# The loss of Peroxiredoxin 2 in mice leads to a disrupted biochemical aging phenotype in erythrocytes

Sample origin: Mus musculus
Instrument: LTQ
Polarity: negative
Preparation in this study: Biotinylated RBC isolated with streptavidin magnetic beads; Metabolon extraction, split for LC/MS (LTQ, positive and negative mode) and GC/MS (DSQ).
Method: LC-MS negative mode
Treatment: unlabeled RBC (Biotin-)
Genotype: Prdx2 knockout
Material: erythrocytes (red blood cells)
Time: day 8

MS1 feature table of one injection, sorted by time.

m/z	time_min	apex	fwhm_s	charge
884.4	5.35	5.4e3	2	-
635.9	5.35	5.4e3	4	-
600.4	5.35	5.4e3	1	-
376.4	5.35	5.2e3	5	-
775.5	5.35	5.0e3	1	-
452.4	5.35	5.0e3	5	-
210.2	5.35	5.0e3	13	-
788.4	5.35	4.9e3	6	-
353.5	5.36	1.1e4	3	-
846.6	5.36	9.3e3	3	-
496.2	5.36	9.2e3	1	-
217.2	5.36	8.9e3	2	-
516.2	5.36	8.5e3	6	-
807.7	5.36	7.0e3	3	-
288.6	5.36	6.8e3	3	-
118.2	5.36	4.9e3	3	-
687.4	5.36	4.4e3	3	-
140.3	5.36	3.8e3	4	-
585.1	5.36	3.0e3	3	-
871.3	5.36	2.9e3	9	-
516.7	5.37	1.2e4	1	-
423.4	5.37	1.2e4	5	-
272.9	5.37	9.6e3	2	-
521.2	5.37	7.5e3	1	-
556.5	5.37	6.9e3	3	-
493.8	5.37	6.4e3	1	-
660.8	5.37	5.4e3	7	-
541.3	5.37	5.0e3	5	-
246.4	5.37	5.0e3	2	-
234.3	5.37	2.8e3	2	-
316.6	5.37	9.5e3	3	-
665.1	5.37	5.9e3	3	-
126.2	5.37	2.9e3	2	-
265.3	5.38	1.0e4	2	-
385.4	5.38	9.5e3	4	-
620.6	5.38	7.7e3	2	-
537.2	5.38	5.7e3	7	-
466.5	5.38	5.4e3	6	-
591.5	5.38	4.7e3	3	-
414.3	5.38	4.2e3	4	-
763.3	5.38	4.0e3	3	-
476.1	5.38	3.9e3	4	-
323.3	5.38	1.0e4	4	-
667.3	5.38	7.0e3	5	-
348.4	5.38	5.3e3	3	-
647.7	5.38	4.1e3	2	-
696.9	5.38	2.9e3	3	-
527.2	5.39	1.1e4	2	-
369.2	5.39	8.9e3	6	-
478.5	5.39	5.0e3	6	-
486.5	5.39	4.5e3	3	-
579.7	5.39	3.3e3	3	-
692.6	5.39	2.7e3	2	-
355.5	5.40	1.3e4	2	-
520.3	5.40	1.1e4	3	-
391.8	5.40	1.0e4	1	-
453.3	5.40	9.0e3	5	-
527.5	5.40	8.5e3	3	-
528.3	5.40	7.2e3	3	-
494.7	5.40	7.2e3	5	-
857.5	5.40	7.2e3	4	-
203.2	5.40	4.9e3	10	-
522.4	5.40	4.2e3	5	-
467.4	5.40	9.0e3	2	-
431.4	5.40	7.8e3	8	-
430.3	5.40	7.2e3	4	-
108.0	5.40	6.1e3	30	-
335.4	5.40	6.1e3	4	-
792.5	5.40	4.9e3	5	-
174.1	5.40	4.8e3	4	-
641.8	5.40	3.8e3	2	-
726.4	5.40	3.3e3	4	-
534.6	5.40	3.2e3	4	-
308.3	5.40	3.1e3	3	-
825.8	5.40	2.9e3	4	-
676.1	5.40	2.3e3	4	-
373.3	5.41	1.1e4	4	-
309.3	5.41	1.0e4	2	-
389.1	5.41	1.0e4	4	-
393.3	5.41	8.9e3	6	-
465.1	5.41	8.4e3	6	-
554.5	5.41	7.7e3	7	-
479.4	5.41	7.3e3	3	-
636.7	5.41	7.0e3	4	-
358.3	5.41	6.8e3	4	-
408.7	5.41	6.4e3	3	-
652.1	5.41	6.3e3	2	-
611.4	5.41	5.0e3	4	-
644.5	5.41	4.5e3	3	-
861.8	5.41	4.5e3	5	-
607.5	5.41	4.4e3	3	-
716.3	5.41	4.0e3	3	-
691.0	5.41	2.8e3	5	-
523.4	5.41	2.5e3	3	-
461.4	5.42	1.0e4	3	-
235.2	5.42	8.1e3	2	-
400.0	5.42	7.6e3	5	-
356.2	5.42	6.8e3	2	-
452.3	5.42	6.5e3	3	-
654.4	5.42	6.2e3	3	-
